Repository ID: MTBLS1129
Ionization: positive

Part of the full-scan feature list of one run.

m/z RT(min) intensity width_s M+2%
221.011 0.68 7.9e3 3 -
110.034 0.68 3.1e4 3 -
320.029 0.68 2.0e4 3 -
167.996 0.68 1.0e4 3 -
269.533 0.68 9.6e3 3 -
288.962 0.68 9.3e3 3 -
172.015 0.68 7.8e3 3 -
510.010 0.68 6.6e3 2 -
198.024 0.68 6.6e3 4 -
487.017 0.68 5.4e3 2 -
139.999 0.68 5.3e3 3 -
449.070 0.68 5.0e3 3 -
418.002 0.68 4.9e3 3 -
135.029 0.68 4.9e3 4 -
455.949 0.68 4.9e3 3 -
232.013 0.69 1.6e4 4 -
297.039 0.69 1.2e4 3 -
269.529 0.69 1.1e4 3 -
84.044 0.69 9.6e3 4 -
209.021 0.69 8.9e3 3 -
366.032 0.69 8.8e3 3 -
241.153 0.69 7.1e3 6 -
125.515 0.69 6.1e3 4 -
338.038 0.69 5.7e3 3 -
239.050 0.69 5.2e3 4 -
327.065 0.69 5.0e3 3 -
273.038 0.70 1.1e4 4 -
250.025 0.70 8.9e3 3 -
229.976 0.70 7.0e3 2 -
223.032 0.70 6.3e3 6 -
257.063 0.70 5.9e3 4 -
202.517 0.71 4.9e3 5 -
249.152 0.73 6.7e3 6 -
218.977 0.74 5.0e3 3 -
142.976 0.75 1.0e4 8 -
281.086 0.75 5.5e3 5 -
128.951 0.75 1.7e4 198 -
165.046 0.76 5.3e3 4 -
273.955 0.76 5.5e3 8 -
203.033 0.77 5.3e3 5 -
206.048 0.79 2.9e4 5 -
298.041 0.79 7.5e3 19 -
118.122 0.79 5.8e3 13 -
388.066 0.81 5.3e3 7 -
210.017 0.81 1.3e4 6 -
213.510 0.81 5.1e3 7 -
399.002 0.81 4.8e3 7 -
162.528 0.82 2.8e4 7 -
192.007 0.82 1.6e4 6 -
346.018 0.82 1.6e4 6 -
380.995 0.82 1.3e4 6 -
180.539 0.82 7.2e3 5 -
151.022 0.82 6.8e3 2 -
181.025 0.82 6.7e3 4 -
332.013 0.82 5.2e3 4 -
171.534 0.82 3.7e4 6 -
196.986 0.82 1.1e4 7 -
313.051 0.83 2.8e4 6 15
412.981 0.83 6.8e3 7 -
323.544 0.83 5.5e3 6 -
345.000 0.83 5.4e3 5 -
264.051 0.83 3.4e4 5 -
203.007 0.83 1.5e4 4 -
364.063 0.83 1.3e4 8 -
386.084 0.83 8.5e3 4 -
590.089 0.83 7.6e3 5 -
625.064 0.83 7.0e3 5 -
133.049 0.83 5.9e3 6 -
283.024 0.84 1.7e4 6 -
347.038 0.84 1.3e4 7 -
395.048 0.84 6.7e3 5 -
251.084 0.84 5.8e3 6 -
397.070 0.84 4.8e3 3 -
405.056 0.84 2.1e4 2 -
573.098 0.84 1.4e4 4 -
373.560 0.84 7.4e3 3 -
746.106 0.84 5.4e3 3 -
527.092 0.85 9.2e3 4 -
708.166 0.85 7.2e3 3 -
771.162 0.85 5.3e3 2 -
213.121 0.85 5.3e3 4 -
464.096 0.85 2.9e4 3 4
562.066 0.85 7.7e3 3 26
483.069 0.85 5.0e3 3 -
604.091 0.86 7.6e3 3 -
117.056 0.86 5.3e3 4 -
448.117 0.86 5.2e3 3 -
109.064 0.86 4.9e3 4 -
204.063 0.86 2.1e4 4 -
118.064 0.86 1.8e4 4 -
121.064 0.86 1.6e4 4 -
250.054 0.86 5.3e3 4 -
510.101 0.86 5.1e3 3 -
401.102 0.87 1.4e4 3 -
317.997 0.87 1.0e4 4 -
103.053 0.87 5.0e3 4 -
266.033 0.87 4.2e4 4 -
220.026 0.87 5.7e3 3 -
324.072 0.89 7.2e3 3 -
387.071 0.89 5.7e3 3 -
240.975 0.90 7.9e3 3 -
304.066 0.91 8.2e3 5 -
344.057 0.92 2.1e4 5 -
322.076 0.92 2.0e4 5 -
360.024 0.92 1.6e4 6 -
173.030 0.92 1.4e4 3 -
203.024 0.92 1.1e4 2 -
232.537 0.92 7.3e3 3 -
272.956 0.92 6.9e3 4 -
274.097 0.92 6.4e3 2 -
331.000 0.92 6.3e3 3 -
389.042 0.92 5.2e3 3 -
205.996 0.92 5.2e3 4 -
132.102 0.92 3.3e4 3 -
86.096 0.92 3.2e4 3 -
216.053 0.92 2.2e4 5 -
247.048 0.92 1.8e4 3 -
180.516 0.92 1.2e4 5 -
189.520 0.92 1.1e4 5 -
202.038 0.92 6.7e3 4 -
233.043 0.92 5.6e3 3 -
279.092 0.93 7.9e3 9 -
218.148 0.96 5.8e3 3 -
233.112 0.96 1.2e4 2 -
118.122 0.96 5.1e3 3 -
79.018 0.97 5.3e3 4 -
130.031 0.98 6.1e3 4 -
233.046 0.99 9.4e3 4 -
385.127 0.99 5.7e3 7 -
432.239 1.00 3.5e4 3 4
301.143 1.00 3.5e4 3 -
347.149 1.00 2.8e4 3 -
319.153 1.00 2.2e4 3 -
399.110 1.00 1.6e4 3 -
200.076 1.00 9.4e3 4 -
360.182 1.00 5.3e3 4 -
232.026 1.00 5.2e3 4 -
323.122 1.00 4.9e3 3 -
462.199 1.00 4.8e3 3 -
470.185 1.00 1.8e4 2 -
364.139 1.00 1.0e4 3 -
454.218 1.00 8.0e3 3 -
488.195 1.00 5.0e3 4 -
416.258 1.00 4.9e3 3 -
300.005 1.01 8.6e3 3 -
275.090 1.01 6.9e3 4 -
331.170 1.01 4.9e3 3 -
241.981 1.02 3.8e4 2 -
88.952 1.02 3.2e4 1 -
299.047 1.02 1.6e4 2 -
77.037 1.02 1.6e4 1 -
198.939 1.02 1.4e4 1 -
91.054 1.02 1.4e4 1 -
231.909 1.02 1.1e4 8 -
280.097 1.02 8.5e3 2 -
345.070 1.02 5.3e3 1 -
300.008 1.03 7.3e3 2 -
267.056 1.05 7.5e3 6 -
255.942 1.09 6.5e3 7 -
218.148 1.09 8.0e3 3 -
189.007 1.11 9.1e3 3 -
176.037 1.18 5.0e3 4 -
141.958 1.18 2.9e4 76 -
485.196 1.19 7.2e3 7 -
272.933 1.19 5.2e3 10 -
165.047 1.21 7.7e3 43 -
218.151 1.23 1.0e4 12 -
130.966 1.24 1.5e4 77 -
231.907 1.26 5.6e3 9 -
136.062 1.26 2.3e4 5 -
290.087 1.26 1.1e4 5 -
257.975 1.26 6.6e3 13 -
218.148 1.28 1.4e4 3 -
348.069 1.29 1.6e4 5 -
218.145 1.30 1.7e4 3 -
159.968 1.33 1.1e4 53 -
255.942 1.33 8.5e3 4 -
185.115 1.33 5.6e3 10 -
112.006 1.33 5.1e3 67 -
255.945 1.34 8.3e3 17 -
110.008 1.36 3.1e4 71 -
279.092 1.36 6.4e3 13 -
272.936 1.36 5.0e3 6 -
257.979 1.37 6.7e3 3 -
158.961 1.37 7.7e3 26 -
218.151 1.38 1.2e4 31 -
257.975 1.39 6.5e3 3 -
257.979 1.41 6.3e3 4 -
255.945 1.45 8.1e3 8 -
257.975 1.45 6.9e3 2 -
306.081 1.46 3.5e4 6 -
371.050 1.47 6.9e3 6 -
284.099 1.47 2.0e4 5 -
322.054 1.47 1.3e4 7 -
135.030 1.47 6.5e3 6 -
139.986 1.47 5.3e3 64 -
119.035 1.48 6.0e3 6 -
353.040 1.48 1.9e4 6 -
574.160 1.48 9.5e3 4 8
229.152 1.48 8.7e3 7 -
